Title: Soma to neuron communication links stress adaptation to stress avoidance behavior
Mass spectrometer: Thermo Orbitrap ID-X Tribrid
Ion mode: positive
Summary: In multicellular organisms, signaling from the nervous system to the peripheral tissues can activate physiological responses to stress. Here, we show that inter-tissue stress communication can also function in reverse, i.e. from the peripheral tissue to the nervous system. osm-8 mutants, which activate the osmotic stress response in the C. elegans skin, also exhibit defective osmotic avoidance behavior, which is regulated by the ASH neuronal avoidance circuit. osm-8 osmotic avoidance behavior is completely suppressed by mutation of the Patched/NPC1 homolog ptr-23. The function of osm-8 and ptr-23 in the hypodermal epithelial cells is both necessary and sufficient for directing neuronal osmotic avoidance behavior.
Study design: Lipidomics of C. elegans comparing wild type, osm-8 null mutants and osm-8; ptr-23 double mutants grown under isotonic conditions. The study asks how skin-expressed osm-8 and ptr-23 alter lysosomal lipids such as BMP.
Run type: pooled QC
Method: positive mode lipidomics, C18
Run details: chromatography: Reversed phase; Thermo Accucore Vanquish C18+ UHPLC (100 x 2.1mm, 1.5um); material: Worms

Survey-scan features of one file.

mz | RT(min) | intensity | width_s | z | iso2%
664.6240 | 19.46 | 4.7e5 | 6 | 1 | -
914.7805 | 19.46 | 4.3e5 | 11 | 1 | -
682.6707 | 19.46 | 2.9e5 | 9 | - | -
838.7481 | 19.46 | 1.9e5 | 11 | - | -
692.6551 | 19.46 | 1.8e5 | 6 | - | -
492.3164 | 19.46 | 1.5e5 | 128 | - | -
1032.7989 | 19.49 | 7.6e5 | 6 | 1 | 36
932.7908 | 19.52 | 2.5e5 | 11 | 1 | -
983.7869 | 19.52 | 1.9e5 | 15 | - | -
726.6968 | 19.54 | 1.6e6 | 6 | 1 | -
664.6603 | 19.54 | 1.1e6 | 11 | 1 | -
774.6604 | 19.54 | 8.9e5 | 18 | 1 | -
413.2661 | 19.54 | 5.2e5 | 32 | - | -
844.6779 | 19.54 | 2.5e5 | 6 | - | -
813.6797 | 19.57 | 5.9e5 | 8 | - | -
698.6292 | 19.57 | 3.4e5 | 12 | 1 | -
702.6394 | 19.57 | 2.0e5 | 6 | - | -
876.7072 | 19.59 | 1.8e6 | 12 | 1 | -
904.7961 | 19.59 | 1.1e6 | 15 | 1 | -
806.7231 | 19.59 | 6.6e5 | 8 | 1 | -
650.6445 | 19.59 | 5.7e5 | 6 | - | -
741.6001 | 19.59 | 4.5e5 | 9 | 1 | -
720.7227 | 19.59 | 4.4e5 | 6 | - | -
879.7839 | 19.59 | 3.5e5 | 11 | - | -
943.8144 | 19.59 | 2.4e5 | 32 | - | -
919.6780 | 19.59 | 1.8e5 | 6 | 1 | -
726.6757 | 19.62 | 1.4e6 | 5 | 1 | -
752.6764 | 19.62 | 1.2e6 | 8 | 1 | -
718.6707 | 19.62 | 1.1e6 | 6 | 1 | -
916.7963 | 19.62 | 7.0e5 | 11 | - | -
888.7647 | 19.62 | 6.9e5 | 12 | 1 | -
760.7176 | 19.62 | 6.5e5 | 6 | 1 | -
796.7537 | 19.62 | 4.9e5 | 5 | - | -
794.7231 | 19.62 | 4.7e5 | 8 | 1 | -
729.6003 | 19.62 | 3.2e5 | 8 | - | -
695.5946 | 19.62 | 3.1e5 | 6 | - | -
774.7331 | 19.62 | 2.8e5 | 6 | - | -
852.7644 | 19.62 | 2.0e5 | 11 | 1 | -
800.6761 | 19.64 | 1.5e6 | 14 | 1 | -
829.7099 | 19.64 | 3.0e5 | 12 | - | -
684.6134 | 19.64 | 2.6e5 | 11 | - | -
924.7646 | 19.64 | 1.8e5 | 21 | - | -
996.7987 | 19.67 | 7.3e5 | 9 | 1 | 23
393.2908 | 19.67 | 2.1e5 | 262 | - | -
968.7699 | 19.69 | 1.4e6 | 8 | 1 | 39
760.7538 | 19.69 | 1.3e6 | 6 | 1 | -
717.6867 | 19.69 | 8.5e5 | 6 | 1 | -
858.6941 | 19.69 | 4.9e5 | 6 | 1 | -
626.6081 | 19.69 | 4.3e5 | 6 | - | -
945.6943 | 19.69 | 4.1e5 | 8 | - | -
696.6864 | 19.69 | 2.9e5 | 11 | - | -
865.7676 | 19.69 | 2.8e5 | 12 | - | -
654.6402 | 19.69 | 2.7e5 | 8 | 1 | -
609.5815 | 19.69 | 2.6e5 | 12 | - | -
927.7843 | 19.69 | 1.9e5 | 12 | - | -
678.6761 | 19.72 | 5.1e5 | 14 | 1 | -
946.8078 | 19.72 | 1.7e5 | 14 | 1 | -
902.7801 | 19.74 | 1.1e6 | 11 | 1 | -
832.7386 | 19.74 | 9.8e5 | 6 | 1 | -
1169.3420 | 19.74 | 8.8e5 | 5 | 1 | 92
767.6155 | 19.74 | 8.3e5 | 6 | 1 | -
893.7994 | 19.74 | 6.4e5 | 9 | - | -
876.7646 | 19.74 | 5.5e5 | 35 | 1 | -
728.6551 | 19.74 | 4.8e5 | 11 | - | -
847.7575 | 19.74 | 4.2e5 | 6 | - | -
866.7804 | 19.74 | 3.8e5 | 9 | 1 | -
970.8175 | 19.74 | 3.7e5 | 11 | - | -
652.6240 | 19.74 | 3.6e5 | 9 | 1 | -
1046.8146 | 19.74 | 1.7e5 | 8 | - | -
930.7531 | 19.77 | 1.3e6 | 9 | 1 | 26
907.6781 | 19.77 | 4.9e5 | 8 | - | -
712.6450 | 19.77 | 4.1e5 | 8 | 1 | -
1022.8140 | 19.77 | 2.0e5 | 14 | 1 | -
838.6914 | 19.79 | 1.3e6 | 8 | 1 | -
864.7073 | 19.79 | 1.3e6 | 17 | 1 | -
1010.8147 | 19.79 | 9.9e5 | 8 | 1 | -
809.4905 | 19.79 | 8.2e5 | 6 | - | -
666.6762 | 19.79 | 6.4e5 | 6 | 1 | -
1016.8039 | 19.79 | 5.5e5 | 6 | 1 | -
994.7852 | 19.79 | 3.0e5 | 9 | 1 | -
942.8111 | 19.79 | 3.0e5 | 43 | - | -
1097.9194 | 19.79 | 1.7e5 | 21 | 1 | -
716.6550 | 19.82 | 1.2e6 | 12 | 1 | -
706.6708 | 19.82 | 7.9e5 | 6 | 1 | -
748.7175 | 19.82 | 6.9e5 | 6 | 1 | -
984.7991 | 19.82 | 6.7e5 | 9 | 1 | -
661.6128 | 19.82 | 3.4e5 | 8 | - | -
744.6865 | 19.82 | 3.3e5 | 11 | 1 | -
719.6657 | 19.82 | 2.8e5 | 6 | - | -
762.7327 | 19.82 | 2.8e5 | 6 | 1 | -
786.7332 | 19.82 | 2.5e5 | 9 | - | -
702.6758 | 19.84 | 5.8e5 | 9 | 1 | -
772.7538 | 19.84 | 2.5e5 | 8 | - | -
730.7073 | 19.84 | 2.2e5 | 8 | - | -
793.6312 | 19.84 | 1.9e5 | 9 | - | -
895.6780 | 19.84 | 1.8e5 | 12 | - | -
934.8064 | 19.84 | 1.6e5 | 33 | - | -
820.7388 | 19.87 | 1.2e6 | 8 | 1 | -
755.6156 | 19.87 | 7.3e5 | 8 | 1 | -
916.7956 | 19.90 | 8.0e5 | 21 | - | -
781.6313 | 19.90 | 7.9e5 | 6 | 1 | -
847.7575 | 19.90 | 7.5e5 | 8 | - | -
880.7949 | 19.90 | 3.8e5 | 9 | 1 | -
921.6937 | 19.90 | 2.5e5 | 8 | 1 | -
918.8117 | 19.92 | 1.6e6 | 9 | 1 | -
890.7803 | 19.92 | 9.2e5 | 17 | 1 | -
956.8270 | 19.92 | 3.2e5 | 11 | 1 | -
857.6623 | 19.92 | 2.1e5 | 8 | - | -
1018.8180 | 19.92 | 1.9e5 | 21 | 1 | -
836.7335 | 19.92 | 1.7e5 | 20 | 1 | -
986.8733 | 19.92 | 1.6e5 | 35 | - | -
998.8152 | 19.95 | 1.2e6 | 8 | 1 | -
892.7962 | 19.95 | 1.0e6 | 9 | - | -
726.6610 | 19.95 | 5.9e5 | 8 | 1 | -
624.6284 | 19.95 | 3.7e5 | 9 | - | -
1085.9187 | 19.95 | 1.8e5 | 20 | 1 | -
704.6550 | 19.95 | 1.8e5 | 14 | - | -
959.8452 | 19.95 | 1.5e5 | 47 | - | -
736.7177 | 19.97 | 1.4e6 | 6 | 1 | -
954.7541 | 19.97 | 8.8e5 | 8 | 1 | -
933.6936 | 19.97 | 8.5e5 | 6 | - | -
649.6128 | 19.97 | 8.1e5 | 6 | 1 | -
750.7327 | 19.97 | 7.3e5 | 6 | - | -
710.7017 | 19.97 | 4.0e5 | 12 | 1 | -
809.7416 | 19.97 | 3.3e5 | 8 | - | -
883.6780 | 19.97 | 3.2e5 | 11 | - | -
807.6471 | 19.97 | 2.2e5 | 11 | - | -
949.8035 | 19.97 | 2.1e5 | 8 | - | -
867.7826 | 19.97 | 1.8e5 | 8 | - | -
844.7264 | 19.97 | 1.4e5 | 8 | - | -
834.7542 | 20.00 | 1.5e6 | 9 | 1 | -
692.6914 | 20.00 | 1.2e6 | 9 | 1 | -
460.3632 | 20.00 | 4.6e5 | 59 | - | -
767.6911 | 20.00 | 4.6e5 | 9 | - | -
446.3111 | 20.00 | 4.3e5 | 118 | 1 | -
908.7596 | 20.00 | 3.1e5 | 9 | - | -
706.6897 | 20.00 | 1.8e5 | 8 | - | -
733.6812 | 20.02 | 1.5e6 | 5 | - | -
392.2875 | 20.02 | 1.3e6 | 294 | - | -
690.6756 | 20.02 | 1.1e6 | 8 | 1 | -
647.6334 | 20.02 | 1.0e6 | 9 | 1 | -
748.7185 | 20.02 | 6.6e5 | 5 | - | -
769.6311 | 20.02 | 6.5e5 | 8 | 1 | -
728.6912 | 20.02 | 3.4e5 | 6 | - | -
760.7536 | 20.02 | 2.9e5 | 11 | 1 | -
718.7057 | 20.02 | 2.8e5 | 8 | - | -
845.6620 | 20.02 | 2.4e5 | 11 | - | -
669.6153 | 20.02 | 2.1e5 | 8 | - | -
972.8571 | 20.02 | 1.5e5 | 34 | - | -
906.8110 | 20.05 | 1.2e6 | 8 | 1 | 26
932.8268 | 20.05 | 7.9e5 | 15 | 1 | -
850.7486 | 20.05 | 3.0e5 | 20 | 1 | -
416.3006 | 20.05 | 2.4e5 | 189 | - | -
680.6909 | 20.05 | 2.1e5 | 9 | - | -
878.7802 | 20.07 | 6.8e5 | 11 | - | -
1012.8321 | 20.07 | 6.4e5 | 6 | 1 | -
947.7097 | 20.07 | 5.6e5 | 6 | - | -
944.8267 | 20.07 | 4.7e5 | 20 | 1 | -
960.8582 | 20.07 | 3.3e5 | 20 | 1 | -
940.7963 | 20.07 | 2.7e5 | 23 | 1 | -
896.7594 | 20.07 | 2.5e5 | 12 | - | -
911.7860 | 20.07 | 2.1e5 | 26 | - | -
968.7700 | 20.10 | 1.7e6 | 11 | 1 | -
1024.8300 | 20.10 | 7.8e5 | 6 | 1 | -
781.6310 | 20.10 | 6.3e5 | 8 | - | -
917.7989 | 20.10 | 4.8e5 | 21 | - | -
937.8044 | 20.10 | 4.3e5 | 8 | - | -
802.7642 | 20.10 | 3.7e5 | 8 | - | -
402.2849 | 20.10 | 2.8e5 | 111 | - | -
986.8156 | 20.10 | 2.7e5 | 9 | - | -
871.6781 | 20.10 | 2.4e5 | 9 | 1 | -
963.8195 | 20.10 | 1.7e5 | 17 | - | -
997.8044 | 20.10 | 1.6e5 | 9 | - | -
987.8773 | 20.10 | 1.5e5 | 9 | - | -
719.7023 | 20.12 | 1.4e6 | 8 | - | -
654.6394 | 20.12 | 9.3e5 | 6 | - | -
822.7544 | 20.12 | 8.9e5 | 8 | 1 | -
666.6394 | 20.12 | 7.9e5 | 8 | - | -
726.6602 | 20.12 | 6.6e5 | 8 | - | -
788.7488 | 20.12 | 6.3e5 | 8 | 1 | -
746.7021 | 20.12 | 5.4e5 | 8 | - | -
637.6126 | 20.12 | 5.1e5 | 8 | - | -
934.7746 | 20.12 | 4.8e5 | 11 | - | -
464.3732 | 20.12 | 4.6e5 | 76 | - | -
450.3060 | 20.12 | 3.9e5 | 84 | - | -
909.6935 | 20.12 | 3.6e5 | 8 | 1 | -
975.8191 | 20.12 | 2.7e5 | 14 | - | -
430.3161 | 20.12 | 2.4e5 | 75 | - | -
781.7111 | 20.15 | 1.0e6 | 8 | - | -
920.8263 | 20.15 | 8.5e5 | 9 | 1 | -
724.7178 | 20.15 | 6.2e5 | 6 | - | -
988.8324 | 20.15 | 5.4e5 | 11 | 1 | -
948.8573 | 20.15 | 3.8e5 | 11 | - | -
858.7424 | 20.15 | 2.6e5 | 9 | - | -
833.6624 | 20.15 | 2.3e5 | 12 | - | -
1095.9400 | 20.15 | 2.2e5 | 8 | 1 | -
954.8111 | 20.15 | 2.1e5 | 20 | - | -
930.8108 | 20.18 | 7.2e5 | 11 | 1 | -
994.8187 | 20.18 | 6.9e5 | 6 | 1 | -
722.7381 | 20.18 | 5.2e5 | 5 | - | -
894.8106 | 20.18 | 5.1e5 | 6 | 1 | -
925.8045 | 20.18 | 4.6e5 | 8 | - | -
884.7590 | 20.18 | 4.2e5 | 9 | - | -
948.7900 | 20.18 | 3.7e5 | 14 | - | -
1000.8319 | 20.18 | 3.6e5 | 9 | 1 | -
859.6782 | 20.18 | 3.4e5 | 8 | 1 | -
923.7091 | 20.18 | 3.1e5 | 6 | - | -
958.8423 | 20.18 | 2.4e5 | 38 | - | -
897.6936 | 20.18 | 2.0e5 | 14 | - | -
1000.8883 | 20.18 | 1.8e5 | 14 | - | -
975.8771 | 20.18 | 1.6e5 | 29 | - | -
788.7850 | 20.20 | 1.4e6 | 6 | 1 | -
732.7228 | 20.20 | 9.5e5 | 6 | 1 | -
795.6469 | 20.20 | 9.2e5 | 8 | 1 | -
922.7728 | 20.20 | 3.3e5 | 12 | - | -
730.7071 | 20.20 | 3.3e5 | 8 | 1 | -
1099.9342 | 20.20 | 2.4e5 | 20 | - | -
910.7757 | 20.23 | 6.9e5 | 14 | - | -
1012.8297 | 20.23 | 5.6e5 | 8 | 1 | -
885.6935 | 20.23 | 3.8e5 | 11 | 1 | -
821.6626 | 20.23 | 2.4e5 | 12 | 1 | -
1020.8350 | 20.23 | 2.4e5 | 6 | - | -
912.7647 | 20.23 | 1.9e5 | 21 | 1 | -
444.3317 | 20.23 | 1.5e5 | 35 | - | -
972.8016 | 20.25 | 1.2e6 | 8 | 1 | -
996.8344 | 20.25 | 8.0e5 | 6 | - | -
886.7809 | 20.25 | 6.3e5 | 29 | 1 | -
982.8189 | 20.25 | 5.3e5 | 5 | 1 | -
998.8459 | 20.25 | 1.9e5 | 9 | - | -
685.6101 | 20.28 | 4.9e5 | 6 | 1 | -
744.6862 | 20.28 | 4.0e5 | 5 | 1 | -
880.7936 | 20.28 | 2.7e5 | 14 | 1 | -
518.3322 | 20.28 | 1.6e5 | 116 | - | -
436.2902 | 20.28 | 1.6e5 | 60 | - | -
970.7858 | 20.30 | 9.3e5 | 8 | - | -
808.7299 | 20.30 | 7.4e5 | 6 | - | -
872.7598 | 20.30 | 5.9e5 | 8 | - | -
722.6845 | 20.30 | 5.4e5 | 6 | - | -
783.6467 | 20.30 | 5.2e5 | 9 | 1 | -
946.8428 | 20.30 | 4.8e5 | 18 | 1 | -
776.7491 | 20.30 | 4.6e5 | 8 | 1 | -
736.7181 | 20.30 | 4.6e5 | 11 | - | -
736.7538 | 20.30 | 4.6e5 | 14 | - | -
734.7017 | 20.30 | 4.1e5 | 8 | - | -
847.6781 | 20.30 | 3.3e5 | 8 | 1 | -
504.3530 | 20.30 | 2.6e5 | 52 | - | -
508.3479 | 20.30 | 1.4e5 | 72 | - | -
950.8168 | 20.33 | 1.1e6 | 12 | 1 | -
913.8044 | 20.33 | 7.2e5 | 9 | - | -
809.6625 | 20.33 | 6.4e5 | 8 | 1 | -
926.7805 | 20.33 | 3.0e5 | 8 | 1 | -
974.8736 | 20.33 | 2.6e5 | 32 | - | -
527.4346 | 20.33 | 2.4e5 | 64 | - | -
949.8611 | 20.33 | 2.0e5 | 15 | - | -
1008.8349 | 20.33 | 1.9e5 | 15 | - | -
488.3580 | 20.33 | 1.8e5 | 44 | - | -
984.8005 | 20.35 | 1.5e6 | 6 | 1 | -
976.8322 | 20.35 | 1.5e6 | 6 | 1 | -
911.7091 | 20.35 | 4.2e5 | 6 | - | -
1026.8468 | 20.35 | 4.1e5 | 6 | 1 | -
984.8339 | 20.35 | 3.8e5 | 11 | 1 | -
835.6778 | 20.35 | 3.6e5 | 8 | 1 | -
825.7719 | 20.35 | 3.1e5 | 17 | - | -
420.2953 | 20.35 | 2.0e5 | 44 | - | -
474.3424 | 20.35 | 1.9e5 | 72 | - | -
564.3740 | 20.35 | 1.6e5 | 38 | - | -
1010.8492 | 20.38 | 5.1e5 | 8 | - | -
751.5615 | 20.38 | 4.1e5 | 82 | 1 | -
962.8723 | 20.38 | 2.5e5 | 23 | 1 | -
942.8119 | 20.38 | 2.5e5 | 26 | - | -
771.6466 | 20.38 | 2.4e5 | 9 | - | -
861.6940 | 20.38 | 2.0e5 | 14 | - | -
448.3267 | 20.38 | 1.9e5 | 66 | - | -
837.7733 | 20.40 | 8.3e5 | 11 | - | -
934.8410 | 20.40 | 5.9e5 | 9 | 1 | 29
1469.3422 | 20.40 | 4.7e5 | 6 | - | -
796.7281 | 20.40 | 3.6e5 | 9 | - | -
1111.9705 | 20.40 | 2.3e5 | 6 | - | -
804.7793 | 20.43 | 1.5e6 | 6 | 1 | -
675.6645 | 20.43 | 1.5e6 | 6 | 1 | -
738.7332 | 20.43 | 1.2e6 | 8 | - | -
748.7176 | 20.43 | 1.1e6 | 6 | 1 | -
961.8014 | 20.43 | 8.5e5 | 11 | - | -
718.7071 | 20.43 | 8.3e5 | 6 | 1 | -
873.6940 | 20.43 | 7.7e5 | 6 | 1 | -
1097.9559 | 20.43 | 6.9e5 | 8 | 1 | -
1083.9398 | 20.43 | 5.0e5 | 6 | 1 | -
797.6624 | 20.43 | 4.5e5 | 9 | 1 | -
906.8111 | 20.43 | 3.8e5 | 9 | - | -
925.7251 | 20.43 | 3.1e5 | 6 | - | -
945.8299 | 20.43 | 2.5e5 | 12 | - | -
988.8887 | 20.43 | 2.4e5 | 38 | 1 | -
502.3373 | 20.43 | 2.2e5 | 60 | - | -
394.2797 | 20.43 | 2.2e5 | 69 | - | -
914.7809 | 20.43 | 2.2e5 | 9 | - | -
976.8869 | 20.43 | 1.6e5 | 32 | - | -
480.3166 | 20.43 | 1.5e5 | 73 | - | -
926.8160 | 20.46 | 1.5e6 | 18 | - | -
990.8482 | 20.46 | 1.5e6 | 11 | 1 | -
1004.8637 | 20.46 | 9.5e5 | 6 | 1 | -
1002.8475 | 20.46 | 4.6e5 | 8 | 1 | -
458.3111 | 20.46 | 2.0e5 | 32 | - | -
372.2379 | 20.46 | 1.8e5 | 35 | - | -
493.4080 | 20.48 | 7.2e5 | 67 | 1 | -
746.7021 | 20.48 | 5.0e5 | 8 | - | -
1016.8639 | 20.48 | 4.3e5 | 9 | 1 | -
432.3318 | 20.48 | 2.3e5 | 113 | - | -
464.3216 | 20.48 | 2.2e5 | 64 | - | -
394.3525 | 20.48 | 1.6e5 | 64 | - | -
362.2536 | 20.48 | 1.5e5 | 14 | - | -
546.3635 | 20.48 | 1.4e5 | 63 | - | -
689.6800 | 20.51 | 1.3e6 | 5 | - | -
974.8164 | 20.51 | 9.3e5 | 8 | 1 | -
732.7224 | 20.51 | 6.8e5 | 9 | - | -
1099.9716 | 20.51 | 5.7e5 | 6 | - | -
810.7452 | 20.51 | 5.6e5 | 6 | - | -
887.7086 | 20.51 | 5.1e5 | 6 | 1 | -
1085.9535 | 20.51 | 5.0e5 | 9 | 1 | -
986.8166 | 20.51 | 4.8e5 | 6 | 1 | -
1030.8789 | 20.51 | 2.8e5 | 9 | - | -
424.3631 | 20.51 | 2.3e5 | 40 | - | -
1002.9042 | 20.51 | 2.0e5 | 26 | - | -
548.3792 | 20.51 | 1.6e5 | 55 | - | -
734.7385 | 20.53 | 1.3e6 | 6 | - | -
752.7488 | 20.53 | 1.1e6 | 6 | 1 | -
927.8197 | 20.53 | 1.0e6 | 18 | - | -
682.6704 | 20.53 | 8.5e5 | 6 | 1 | -
665.6440 | 20.53 | 4.3e5 | 6 | - | -
518.3685 | 20.53 | 1.5e5 | 11 | - | -
1425.3910 | 20.56 | 1.7e6 | 6 | - | -
1427.3889 | 20.56 | 1.6e6 | 5 | 1 | -
823.6787 | 20.56 | 5.7e5 | 6 | 1 | -
899.7102 | 20.56 | 3.3e5 | 14 | - | -
480.3956 | 20.58 | 2.8e5 | 67 | - | -
849.6938 | 20.58 | 2.8e5 | 11 | 1 | -
659.5133 | 20.58 | 1.9e5 | 34 | - | -
516.3528 | 20.58 | 1.6e5 | 58 | - | -
838.7852 | 20.61 | 1.3e6 | 6 | 1 | -
811.6792 | 20.61 | 5.5e5 | 8 | 1 | -
406.2798 | 20.61 | 3.6e5 | 114 | - | -
913.7243 | 20.61 | 3.5e5 | 8 | - | -
667.6428 | 20.61 | 3.0e5 | 6 | - | -
764.5740 | 20.64 | 6.7e5 | 75 | - | -
837.6927 | 20.64 | 5.0e5 | 9 | 1 | -
875.7090 | 20.64 | 2.2e5 | 15 | - | -
734.7015 | 20.66 | 1.1e6 | 6 | 1 | -
1018.8780 | 20.66 | 7.2e5 | 6 | 1 | -
1005.8662 | 20.66 | 6.3e5 | 6 | - | -
863.7079 | 20.66 | 2.3e5 | 9 | - | -
920.8258 | 20.66 | 2.1e5 | 12 | - | -
483.4084 | 20.66 | 1.9e5 | 86 | - | -
825.6943 | 20.69 | 5.0e5 | 8 | 1 | -
976.8313 | 20.69 | 4.5e5 | 8 | 1 | -
705.6750 | 20.71 | 1.6e6 | 5 | - | -
748.7176 | 20.71 | 1.1e6 | 6 | 1 | -
824.7596 | 20.71 | 1.0e6 | 6 | - | -
901.7230 | 20.71 | 2.9e5 | 17 | - | -
790.8009 | 20.74 | 1.4e6 | 6 | 1 | -
720.7227 | 20.74 | 9.1e5 | 6 | - | -
804.8161 | 20.74 | 8.3e5 | 8 | 1 | -
464.3217 | 20.74 | 1.7e5 | 26 | - | -
915.7377 | 20.74 | 1.5e5 | 15 | - | -
614.4836 | 20.76 | 5.3e5 | 17 | - | -
838.7762 | 20.79 | 1.6e6 | 6 | - | -
851.7092 | 20.79 | 7.2e5 | 9 | 1 | -
746.5628 | 20.84 | 1.8e5 | 81 | - | -
867.8194 | 20.87 | 1.5e6 | 8 | 1 | -
962.8162 | 20.87 | 1.4e6 | 8 | 1 | -
964.8312 | 20.87 | 1.4e6 | 8 | 1 | -
1020.8948 | 20.87 | 1.4e6 | 6 | 1 | 32
839.7103 | 20.89 | 6.2e5 | 6 | 1 | -
549.4875 | 20.89 | 2.7e5 | 12 | - | -
615.4870 | 20.89 | 1.5e5 | 14 | - | -
881.8357 | 20.92 | 1.1e6 | 11 | 1 | -
736.7179 | 20.92 | 1.1e6 | 6 | 1 | -
806.7962 | 20.92 | 9.4e5 | 6 | - | -
694.6700 | 20.92 | 5.5e5 | 6 | - | -
764.7494 | 20.92 | 4.2e5 | 8 | - | -
474.3421 | 20.92 | 1.7e5 | 18 | - | -
1008.8930 | 20.94 | 9.4e5 | 15 | 1 | -
895.8492 | 20.94 | 9.2e5 | 6 | - | -
854.7270 | 20.94 | 3.7e5 | 5 | - | -
575.5030 | 20.97 | 4.3e5 | 17 | - | -
979.8505 | 20.97 | 2.0e5 | 17 | - | -
1023.9130 | 20.99 | 2.6e5 | 20 | - | -
879.7407 | 21.02 | 5.1e5 | 6 | - | -
589.5190 | 21.04 | 3.2e5 | 6 | - | -
893.7559 | 21.07 | 5.2e5 | 9 | - | -
895.8515 | 21.09 | 9.4e5 | 8 | 1 | -
867.7406 | 21.09 | 5.1e5 | 8 | 1 | -
1010.9105 | 21.12 | 9.2e5 | 8 | 1 | -
862.7307 | 21.12 | 8.0e5 | 9 | - | -
968.8638 | 21.12 | 7.4e5 | 8 | - | -
1024.9260 | 21.12 | 6.8e5 | 8 | 1 | -
400.2692 | 21.12 | 1.5e5 | 18 | - | -
716.5516 | 21.12 | 1.4e5 | 315 | - | -
909.8665 | 21.15 | 8.9e5 | 14 | 1 | -
483.4085 | 21.15 | 2.0e5 | 136 | - | -
870.7891 | 21.15 | 1.8e5 | 9 | - | -
894.7601 | 21.17 | 2.9e5 | 12 | - | -
